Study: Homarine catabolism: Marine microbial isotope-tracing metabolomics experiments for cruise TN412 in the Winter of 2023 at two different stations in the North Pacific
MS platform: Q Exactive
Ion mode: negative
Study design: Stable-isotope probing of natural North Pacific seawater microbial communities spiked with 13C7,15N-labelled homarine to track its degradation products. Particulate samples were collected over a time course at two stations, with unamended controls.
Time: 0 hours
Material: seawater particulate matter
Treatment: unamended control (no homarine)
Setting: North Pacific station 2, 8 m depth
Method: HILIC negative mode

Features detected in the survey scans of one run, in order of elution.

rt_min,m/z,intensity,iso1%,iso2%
8.30,162.041,2.0e5,-,-
8.30,138.019,6.0e4,-,-
8.30,121.059,5.5e4,-,-
8.30,172.070,4.8e4,-,-
8.32,210.059,2.3e5,-,-
8.32,112.998,1.2e5,-,-
8.32,120.019,9.6e4,-,-
8.32,112.014,8.4e4,-,-
8.32,79.956,7.9e4,-,-
8.32,93.020,7.8e4,-,-
8.32,184.007,7.6e4,-,-
8.32,159.030,6.7e4,-,-
8.32,128.009,6.3e4,-,-
8.32,72.992,5.4e4,-,-
8.32,94.004,5.1e4,-,-
8.32,178.062,4.8e4,-,-
8.32,211.912,4.5e4,-,-
8.32,157.011,4.3e4,-,-
8.33,158.007,2.2e5,-,-
8.33,226.054,1.5e5,-,-
8.33,129.091,7.6e4,-,-
8.33,68.024,6.7e4,-,-
8.33,212.132,4.5e4,-,-
8.36,139.016,1.5e5,-,-
8.38,61.036,7.4e4,-,-
8.40,92.049,1.4e5,-,-
8.41,141.001,1.2e5,-,-
8.41,61.027,7.7e4,-,-
8.43,267.074,8.6e4,-,-
8.43,272.019,4.5e4,-,-
8.43,283.630,4.3e4,-,-
8.44,76.969,4.1e5,-,-
8.46,201.078,5.6e4,-,-
8.46,158.046,4.3e4,-,-
8.47,115.075,1.7e5,-,-
8.49,145.983,5.3e4,-,-
8.50,119.060,1.2e5,-,-
8.50,212.017,5.9e4,-,-
8.50,191.093,5.8e4,-,-
8.50,110.024,4.7e4,-,-
8.50,80.916,4.4e4,-,-
8.50,284.268,4.3e4,-,-
8.52,377.983,6.3e4,-,-
8.52,283.638,4.8e4,-,-
8.53,612.797,8.8e4,-,-
8.53,61.027,8.0e4,-,-
8.53,84.044,5.6e4,-,-
8.53,199.073,4.2e4,-,-
8.55,211.912,6.1e4,-,-
8.55,101.980,5.3e4,-,-
8.55,119.034,4.7e4,-,-
8.55,148.112,4.7e4,-,-
8.56,121.029,8.7e4,-,-
8.56,190.009,5.0e4,-,-
8.56,337.906,4.9e4,-,-
8.56,212.132,4.8e4,-,-
8.60,61.002,1.5e5,-,-
8.63,92.024,3.8e5,-,-
8.63,61.005,5.0e4,-,-
8.64,146.045,5.8e4,-,-
8.66,115.050,4.5e4,-,-
8.66,303.903,4.3e4,-,-
8.66,174.067,4.3e4,-,-
8.67,123.019,6.4e4,-,-
8.70,61.017,4.1e5,-,-
8.70,98.035,6.1e4,-,-
8.70,201.078,5.9e4,-,-
8.70,211.912,5.9e4,-,-
8.70,188.057,5.3e4,-,-
8.70,72.992,4.4e4,-,-
8.70,178.062,4.3e4,-,-
8.72,157.051,2.7e5,-,-
8.72,185.083,6.9e4,-,-
8.72,203.093,5.5e4,-,-
8.72,158.046,5.3e4,-,-
8.72,139.050,5.3e4,-,-
8.73,61.017,2.4e5,-,-
8.75,506.833,1.1e5,-,-
8.75,151.062,4.4e4,-,-
8.76,95.979,2.3e5,-,-
8.76,367.882,1.3e5,-,-
8.76,226.907,6.3e4,-,-
8.76,356.885,6.1e4,-,-
8.76,442.853,5.4e4,-,-
8.76,173.092,5.4e4,-,-
8.76,495.835,5.3e4,-,-
8.76,483.948,5.2e4,-,-
8.76,96.984,4.4e4,-,-
8.78,76.969,4.7e5,-,-
8.78,154.947,1.1e5,-,-
8.78,61.027,6.8e4,-,-
8.78,418.866,5.3e4,-,-
8.78,283.907,5.1e4,-,-
8.78,151.039,4.5e4,-,-
8.79,146.965,1.4e5,-,-
8.79,139.016,1.1e5,-,-
8.79,409.867,5.1e4,-,-
8.81,116.927,2.7e5,-,-
8.81,180.052,1.7e5,-,-
8.81,168.049,9.6e4,-,-
